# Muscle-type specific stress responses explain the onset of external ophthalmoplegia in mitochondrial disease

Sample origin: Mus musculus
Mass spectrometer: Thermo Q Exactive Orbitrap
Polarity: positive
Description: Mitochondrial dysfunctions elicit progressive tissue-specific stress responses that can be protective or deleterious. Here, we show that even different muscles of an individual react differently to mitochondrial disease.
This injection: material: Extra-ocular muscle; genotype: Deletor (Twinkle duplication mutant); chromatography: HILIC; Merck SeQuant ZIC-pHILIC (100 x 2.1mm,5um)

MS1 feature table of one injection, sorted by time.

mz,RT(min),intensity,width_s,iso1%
74.099,0.06,1.6e5,13,-
167.154,0.10,3.1e5,19,-
114.066,0.34,1.5e6,45,-
104.071,0.34,1.4e6,31,-
82.053,0.34,1.2e6,27,-
228.232,0.56,9.9e4,118,-
313.176,0.56,9.6e4,118,-
186.222,0.68,2.4e5,74,17
104.071,0.80,1.4e6,18,-
193.134,0.86,1.9e5,116,12
144.982,0.88,4.0e5,50,-
104.071,0.98,1.5e6,7,-
114.066,0.98,1.3e6,25,-
82.053,1.00,1.1e6,25,-
144.982,1.00,4.3e5,22,-
82.053,1.14,9.3e5,13,-
146.980,1.14,2.0e5,110,-
104.071,1.16,1.4e6,13,-
144.982,1.34,3.9e5,5,-
250.051,1.36,4.7e5,108,8
234.077,1.36,3.8e5,108,-
180.159,1.36,8.0e4,116,-
104.071,1.40,1.6e6,6,-
82.053,1.40,1.0e6,12,-
114.066,1.52,1.2e6,12,-
104.071,1.54,1.6e6,6,-
59.061,1.54,1.5e6,110,3
132.077,1.54,6.5e5,5,-
104.107,1.54,2.6e5,7,-
98.071,1.54,1.0e5,6,-
101.071,1.54,9.3e4,5,-
144.982,1.58,4.7e5,22,-
118.082,1.62,8.4e4,38,-
118.083,1.70,7.9e4,11,-
138.066,1.78,4.1e5,32,-
144.982,1.78,3.7e5,13,-
82.053,1.84,9.8e5,27,-
323.528,1.92,1.8e5,7,58
801.871,1.92,1.1e5,6,-
779.356,1.92,9.8e4,7,-
417.920,1.92,8.1e4,6,-
290.189,1.94,5.1e5,7,73
328.200,1.94,2.2e5,6,-
715.333,1.94,1.5e5,6,101
520.355,1.94,1.2e5,5,-
491.292,1.94,8.7e4,7,-
350.207,1.96,9.2e5,7,35
492.324,1.96,9.1e5,9,37
383.352,1.96,3.1e5,13,-
475.297,1.96,2.5e5,8,-
384.582,1.96,2.1e5,8,75
455.409,1.96,1.8e5,8,-
598.540,1.96,1.7e5,8,-
332.871,1.96,1.6e5,5,79
484.435,1.96,1.4e5,6,-
500.467,1.96,1.3e5,5,-
511.472,1.96,9.1e4,5,-
556.530,1.96,8.6e4,5,-
434.780,1.98,1.2e6,10,41
427.378,1.98,4.0e5,14,-
491.796,1.98,3.8e5,8,44
444.405,1.98,3.1e5,13,-
294.861,1.98,2.5e5,7,-
570.510,1.98,2.0e5,6,40
400.378,1.98,1.8e5,12,-
304.864,1.98,1.3e5,6,-
542.477,1.98,1.2e5,7,-
488.324,1.98,9.8e4,5,-
442.425,1.98,9.3e4,6,-
515.290,2.00,1.7e6,13,-
357.214,2.00,7.8e5,8,47
332.185,2.00,2.7e5,12,-
442.389,2.00,2.3e5,13,-
484.788,2.00,2.3e5,9,-
386.362,2.00,2.3e5,12,-
397.367,2.00,2.1e5,10,-
428.410,2.00,1.7e5,6,-
343.198,2.00,1.2e5,5,-
425.399,2.00,1.0e5,7,-
532.316,2.01,1.5e6,15,-
79.494,2.01,1.4e6,6,-
742.499,2.01,1.3e6,10,46
554.339,2.01,3.6e5,12,-
456.404,2.01,2.8e5,12,-
736.541,2.01,2.1e5,8,-
429.235,2.01,1.7e5,5,-
372.721,2.01,1.5e5,7,-
79.718,2.01,1.4e5,6,-
498.803,2.03,9.1e5,15,58
419.316,2.03,5.3e5,20,-
399.347,2.03,4.5e5,14,-
416.373,2.03,3.6e5,14,-
699.406,2.03,3.1e5,8,-
586.320,2.03,3.0e5,10,-
397.331,2.03,3.0e5,10,-
537.313,2.03,3.0e5,10,-
414.394,2.03,2.6e5,8,-
376.305,2.03,2.6e5,8,-
770.532,2.03,1.8e5,5,-
800.503,2.03,1.8e5,8,-
425.775,2.03,1.6e5,7,-
79.494,2.05,1.8e6,12,-
473.191,2.05,1.7e6,13,27
663.453,2.05,1.6e6,10,44
79.607,2.05,1.1e6,12,-
713.421,2.05,9.2e5,12,-
712.453,2.05,8.8e5,12,66
529.255,2.05,7.4e5,12,43
715.522,2.05,6.4e5,14,-
746.458,2.05,6.1e5,14,38
178.615,2.05,5.9e5,15,-
386.326,2.05,5.8e5,21,-
516.293,2.05,5.0e5,14,-
610.184,2.05,4.9e5,7,44
755.494,2.05,3.6e5,9,58
490.344,2.05,2.9e5,10,-
367.321,2.05,2.7e5,9,-
476.329,2.05,2.7e5,9,-
532.421,2.05,2.4e5,8,-
460.293,2.05,2.4e5,9,-
581.292,2.05,2.0e5,9,-
411.383,2.05,2.0e5,9,-
178.866,2.05,2.0e5,6,-
75.607,2.05,2.0e5,7,-
205.122,2.05,1.9e5,6,-
439.379,2.05,1.5e5,9,-
141.066,2.07,1.4e6,15,-
344.316,2.07,9.7e5,24,25
369.300,2.07,6.1e5,14,-
724.337,2.07,5.8e5,12,35
355.320,2.07,5.4e5,19,-
447.348,2.07,5.4e5,20,-
533.319,2.07,3.4e5,16,-
369.336,2.07,3.4e5,14,-
473.318,2.07,3.3e5,10,-
511.302,2.07,3.0e5,8,-
219.168,2.07,3.0e5,9,-
728.448,2.07,2.8e5,7,-
411.346,2.07,2.4e5,8,-
416.267,2.07,2.4e5,9,-
59.573,2.07,2.4e5,9,-
442.353,2.07,2.1e5,7,-
413.362,2.07,2.1e5,10,-
327.289,2.09,1.6e6,17,-
462.147,2.09,7.4e5,16,-
245.226,2.09,6.9e5,21,-
585.317,2.09,6.9e5,15,-
388.342,2.09,5.1e5,16,-
293.693,2.09,3.9e5,6,-
414.357,2.09,3.2e5,12,-
400.342,2.09,3.1e5,8,-
259.169,2.09,2.8e5,12,-
254.256,2.09,2.4e5,10,-
384.772,2.11,1.9e6,16,-
714.520,2.11,1.6e6,14,-
343.284,2.11,1.0e6,15,-
307.129,2.11,8.0e5,14,18
371.315,2.11,5.4e5,20,-
742.636,2.11,4.1e5,8,-
160.080,2.11,3.1e5,10,-
530.348,2.11,2.4e5,10,-
719.423,2.11,2.1e5,10,-
432.369,2.11,1.8e5,9,-
285.242,2.13,1.6e6,21,-
552.265,2.13,1.3e6,13,25
391.284,2.13,1.0e6,17,-
341.269,2.13,8.1e5,14,-
482.405,2.13,6.8e5,15,-
462.357,2.13,5.0e5,9,-
79.382,2.13,4.9e5,13,-
418.353,2.13,4.7e5,10,-
348.274,2.13,4.7e5,27,-
318.300,2.13,3.8e5,10,-
428.337,2.13,3.8e5,9,-
714.606,2.13,3.6e5,12,-
444.368,2.13,3.4e5,14,-
235.242,2.13,3.3e5,10,-
324.261,2.13,3.2e5,7,-
55.812,2.13,3.1e5,12,-
590.426,2.13,2.6e5,10,-
181.159,2.13,2.6e5,10,-
253.216,2.15,2.0e6,21,-
253.252,2.15,1.8e6,19,-
585.374,2.15,1.2e6,15,38
358.294,2.15,8.3e5,17,-
293.191,2.15,7.4e5,16,-
337.274,2.15,6.7e5,20,-
410.276,2.15,6.1e5,27,-
458.348,2.15,5.7e5,16,-
430.352,2.15,5.2e5,14,-
526.431,2.15,4.3e5,8,-
400.305,2.15,4.1e5,9,-
358.331,2.15,3.4e5,9,-
383.315,2.15,3.1e5,15,-
305.160,2.15,2.7e5,8,-
381.336,2.15,2.1e5,14,-
399.250,2.17,1.4e6,13,-
444.332,2.17,1.0e6,16,-
438.379,2.17,8.2e5,16,-
339.289,2.17,7.4e5,22,-
